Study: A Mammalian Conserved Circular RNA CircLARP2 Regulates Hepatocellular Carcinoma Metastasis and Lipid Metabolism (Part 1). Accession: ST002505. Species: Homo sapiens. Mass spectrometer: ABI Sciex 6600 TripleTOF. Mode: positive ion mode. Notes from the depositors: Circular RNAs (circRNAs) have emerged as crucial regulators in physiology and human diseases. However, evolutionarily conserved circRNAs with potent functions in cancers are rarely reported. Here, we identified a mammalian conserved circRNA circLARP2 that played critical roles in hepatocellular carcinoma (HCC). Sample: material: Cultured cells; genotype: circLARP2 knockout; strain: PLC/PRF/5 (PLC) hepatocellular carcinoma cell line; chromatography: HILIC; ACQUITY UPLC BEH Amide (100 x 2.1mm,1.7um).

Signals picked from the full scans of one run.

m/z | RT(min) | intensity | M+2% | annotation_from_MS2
385.273 | 0.56 | 3.3e4 | - |
288.251 | 0.56 | 3.1e4 | - |
340.292 | 0.56 | 2.9e4 | - |
577.513 | 0.56 | 2.4e4 | - |
387.308 | 0.57 | 8.8e4 | - |
251.185 | 0.57 | 5.0e4 | - |
219.111 | 0.57 | 4.2e4 | - |
325.247 | 0.57 | 4.1e4 | - |
295.211 | 0.57 | 3.9e4 | - |
237.169 | 0.57 | 3.0e4 | - |
309.226 | 0.57 | 2.7e4 | - |
806.566 | 0.59 | 1.3e5 | - |
792.586 | 0.59 | 9.6e4 | - | PC O-38:6, C46H82NO7P [M+H]+
790.573 | 0.59 | 8.0e4 | - | PC O-38:7, C46H80NO7P [M+H]+
766.569 | 0.59 | 6.0e4 | - | C44H81NO7P+
810.596 | 0.59 | 4.7e4 | - |
770.599 | 0.59 | 4.6e4 | - |
768.582 | 0.59 | 4.5e4 | - |
809.584 | 0.59 | 4.1e4 | - |
812.610 | 0.59 | 2.4e4 | - |
760.583 | 0.60 | 2.6e6 | - |
732.553 | 0.60 | 1.3e6 | 9 |
786.600 | 0.60 | 9.4e5 | 14 |
758.569 | 0.60 | 6.6e5 | - | PC 34:2, C42H80NO8P [M+H]+
784.582 | 0.60 | 1.6e5 | - |
782.566 | 0.60 | 1.2e5 | - |
744.586 | 0.60 | 1.2e5 | 108 |
718.567 | 0.60 | 9.8e4 | - | C40H80NO7P [M+H]+
730.536 | 0.60 | 9.3e4 | - |
704.522 | 0.60 | 6.3e4 | - | C38H74NO8P [M+H]+
184.073 | 0.60 | 6.1e4 | - |
716.552 | 0.60 | 5.6e4 | - | PC O-32:2, C40H78NO7P [M+H]+
774.594 | 0.60 | 4.2e4 | - |
756.552 | 0.60 | 3.8e4 | - | PC 34:3, C42H78NO8P [M+H]+
763.596 | 0.60 | 3.3e4 | - |
814.629 | 0.60 | 2.8e4 | - | PC 38:2, C46H88NO8P [M+H]+
742.571 | 0.60 | 2.6e4 | - |
706.531 | 0.61 | 8.6e4 | 10 | C38H76NO8P [M+H]+
748.528 | 0.61 | 2.5e4 | - |
358.366 | 0.62 | 1.6e5 | 4 | C22H48NO2+
356.350 | 0.62 | 7.9e4 | - |
374.361 | 0.62 | 3.2e4 | - |
485.501 | 0.62 | 2.2e4 | - |
330.336 | 0.63 | 5.9e5 | - | C20H44NO2+
290.268 | 0.63 | 8.2e4 | - |
346.328 | 0.63 | 7.1e4 | - | C20H44NO3+
316.319 | 0.63 | 4.9e4 | - |
302.305 | 0.64 | 1.2e6 | 2 |
367.131 | 0.64 | 9.3e4 | - |
362.324 | 0.64 | 6.4e4 | - |
288.288 | 0.64 | 3.9e4 | - |
274.274 | 0.65 | 3.1e6 | - |
318.300 | 0.65 | 2.9e5 | 3 |
703.571 | 0.66 | 1.2e5 | - |
663.450 | 0.68 | 4.2e4 | - |
282.278 | 0.69 | 2.3e5 | - |
341.303 | 0.69 | 9.5e4 | 4 |
256.262 | 0.69 | 4.0e4 | - |
338.341 | 0.70 | 1.0e5 | 5 |
280.263 | 0.70 | 3.4e4 | - |
246.243 | 0.74 | 1.3e5 | 2 |
114.090 | 0.78 | 1.1e5 | - |
288.288 | 0.79 | 3.6e4 | - |
325.248 | 0.83 | 2.5e4 | 5 |
134.081 | 0.84 | 6.1e4 | - | C5H12NO3+
116.069 | 0.84 | 4.9e4 | - |
79.021 | 0.92 | 1.0e5 | 5 |
319.302 | 0.98 | 2.9e4 | - |
243.087 | 0.99 | 2.9e4 | - | lumichrome, C12H10N4O2 [M+H]+
123.055 | 1.01 | 2.1e6 | 1 |
80.049 | 1.02 | 6.9e4 | - |
356.351 | 1.09 | 9.1e4 | - |
120.065 | 1.09 | 3.5e4 | - |
358.367 | 1.10 | 1.8e5 | 3 |
239.148 | 1.11 | 1.2e5 | - |
330.335 | 1.14 | 8.3e5 | 2 |
355.062 | 1.18 | 1.4e5 | - |
316.321 | 1.18 | 4.2e4 | - | C19H42NO2+
374.360 | 1.19 | 2.3e4 | 6 |
302.305 | 1.20 | 1.1e6 | 2 |
300.200 | 1.21 | 5.1e4 | - | C12H26O7 [M+NH4]+
130.085 | 1.21 | 4.9e4 | - |
356.065 | 1.22 | 3.2e4 | - |
288.288 | 1.23 | 3.2e4 | - |
283.174 | 1.24 | 1.6e5 | 3 | C12H26O7 [M+H]+
346.329 | 1.24 | 4.8e4 | - |
274.274 | 1.28 | 3.4e6 | 1 |
318.299 | 1.33 | 2.5e5 | 4 |
761.579 | 1.33 | 3.5e4 | - |
344.226 | 1.37 | 1.0e5 | 3 |
362.324 | 1.37 | 3.6e4 | 4 |
246.243 | 1.38 | 4.5e5 | 1 | C14H32NO2+
327.200 | 1.39 | 9.1e4 | - |
150.054 | 1.47 | 4.0e4 | - |
388.253 | 1.52 | 8.2e4 | 3 |
371.226 | 1.52 | 3.4e4 | 4 |
218.211 | 1.58 | 1.3e5 | - |
298.096 | 1.63 | 5.1e5 | 4 | 5'-methylthioadenosine, C11H15N5O3S [M+H]+
262.237 | 1.63 | 5.9e4 | 2 |
136.061 | 1.64 | 4.9e4 | - |
432.279 | 1.66 | 4.7e4 | 4 |
144.065 | 1.66 | 2.3e4 | - | C6H10NO3+
290.269 | 1.67 | 1.6e5 | 2 |
170.081 | 1.76 | 2.7e5 | - | pyridoxine, C8H11NO3 [M+H]+
152.070 | 1.76 | 1.4e5 | - | C8H10NO2+
134.059 | 1.76 | 4.2e4 | - |
476.305 | 1.79 | 3.3e4 | 5 |
282.278 | 1.87 | 4.7e4 | - |
202.179 | 1.90 | 3.7e4 | - |
758.568 | 2.04 | 1.3e5 | - |
746.586 | 2.06 | 3.5e4 | - |
759.571 | 2.07 | 4.9e4 | - |
733.556 | 2.12 | 1.0e5 | 6 |
732.553 | 2.15 | 2.4e5 | - |
167.092 | 2.15 | 6.0e4 | - |
367.131 | 2.18 | 2.0e5 | - |
234.185 | 2.18 | 5.7e4 | 1 |
706.536 | 2.18 | 2.3e4 | - | C38H76NO8P [M+H]+
335.104 | 2.23 | 3.6e4 | 6 | Penicillin G, C16H18N2O4S [M+H]+
176.070 | 2.23 | 3.0e4 | - | C10H10NO2+
286.309 | 2.24 | 8.1e4 | 2 |
160.042 | 2.24 | 4.3e4 | 5 |
258.278 | 2.29 | 1.5e5 | 2 |
816.588 | 2.29 | 4.5e4 | - |
790.573 | 2.30 | 1.2e5 | - | C44H82NNaO7P+
818.601 | 2.30 | 5.7e4 | - |
792.586 | 2.32 | 1.0e5 | - |
766.572 | 2.32 | 6.7e4 | - |
832.581 | 2.32 | 6.2e4 | - |
820.614 | 2.32 | 2.2e4 | 28 |
794.601 | 2.33 | 5.0e4 | 29 | PC O-38:5, C46H84NO7P [M+H]+
834.596 | 2.33 | 4.1e4 | - |
806.568 | 2.35 | 1.6e5 | - |
808.582 | 2.35 | 1.1e5 | - |
768.585 | 2.35 | 4.9e4 | - | PC O-36:4, C44H82NO7P [M+H]+
770.602 | 2.35 | 4.9e4 | - |
810.597 | 2.35 | 4.3e4 | - |
230.248 | 2.36 | 2.8e5 | 1 |
744.586 | 2.37 | 1.3e5 | - |
782.567 | 2.37 | 1.2e5 | - | C42H82NNaO8P+
748.525 | 2.37 | 4.5e4 | - |
780.550 | 2.37 | 2.8e4 | - |
814.626 | 2.37 | 2.6e4 | 15 | PC 38:2, C46H88NO8P [M+H]+
742.571 | 2.37 | 2.6e4 | - | PC O-34:3, C42H80NO7P [M+H]+
786.600 | 2.38 | 9.1e5 | 15 |
784.582 | 2.38 | 1.4e5 | - |
716.555 | 2.39 | 6.0e4 | - |
772.593 | 2.39 | 5.5e4 | 68 |
760.584 | 2.41 | 2.5e6 | 8 |
758.567 | 2.41 | 6.6e5 | - |
756.550 | 2.41 | 2.9e4 | - |
184.073 | 2.42 | 5.8e4 | 1 |
718.569 | 2.43 | 8.4e4 | - |
730.535 | 2.43 | 7.9e4 | - | C40H77NO8P+
732.553 | 2.45 | 1.2e6 | 11 |
130.158 | 2.45 | 1.2e5 | - |
754.532 | 2.45 | 3.1e4 | - |
704.520 | 2.47 | 8.8e4 | - |
706.535 | 2.48 | 1.5e5 | 9 |
744.556 | 2.48 | 3.5e4 | - |
603.531 | 2.49 | 3.5e4 | 13 |
575.500 | 2.49 | 2.3e4 | - |
678.504 | 2.50 | 4.2e4 | 10 |
577.513 | 2.52 | 2.4e4 | 10 |
367.130 | 2.55 | 3.9e4 | 6 |
335.105 | 2.58 | 6.3e4 | 5 | Penicillin G, C16H18N2O4S [M+H]+
160.042 | 2.58 | 6.1e4 | 4 |
176.070 | 2.58 | 4.7e4 | 2 |
357.087 | 2.59 | 7.9e4 | 5 |
318.298 | 2.62 | 2.2e4 | - |
650.436 | 2.64 | 5.1e4 | 7 |
550.348 | 2.73 | 3.1e4 | 5 | C27H53NO8P+
114.065 | 2.79 | 5.9e5 | - | C4H8N3O+
426.355 | 2.79 | 1.2e5 | - |
227.124 | 2.80 | 3.9e4 | - |
268.104 | 2.81 | 4.0e6 | - |
400.342 | 2.81 | 1.3e5 | 7 | C23H46NO4+
400.337 | 2.82 | 2.2e5 | 4 | C23H46NO4+
136.060 | 2.83 | 2.4e5 | - |
115.068 | 2.83 | 3.1e4 | - |
210.132 | 2.83 | 2.7e4 | - |
398.324 | 2.84 | 7.3e4 | - | CAR 16:1, C23H43NO4 [M+H]+
372.308 | 2.88 | 1.2e5 | 3 |
290.122 | 2.88 | 3.4e4 | 3 |
813.678 | 2.89 | 2.8e4 | - | C47H93N2O6P [M+H]+
152.069 | 2.91 | 4.1e4 | - |
729.585 | 2.91 | 3.4e4 | - |
703.572 | 2.92 | 2.9e6 | 8 |
701.556 | 2.92 | 3.1e5 | - |
184.072 | 2.92 | 1.4e5 | 1 | C5H15NO4P+
689.556 | 2.94 | 1.5e5 | 10 |
675.539 | 2.96 | 2.9e5 | 8 |
309.126 | 2.97 | 1.3e5 | - |
344.279 | 2.97 | 2.7e4 | - |
506.357 | 2.98 | 3.1e4 | - |
344.275 | 2.98 | 2.6e4 | - |
466.326 | 2.99 | 2.9e4 | - |
480.341 | 3.01 | 1.2e5 | 5 |
164.056 | 3.05 | 3.6e4 | - | C6H6N5O+
568.338 | 3.06 | 2.2e5 | - |
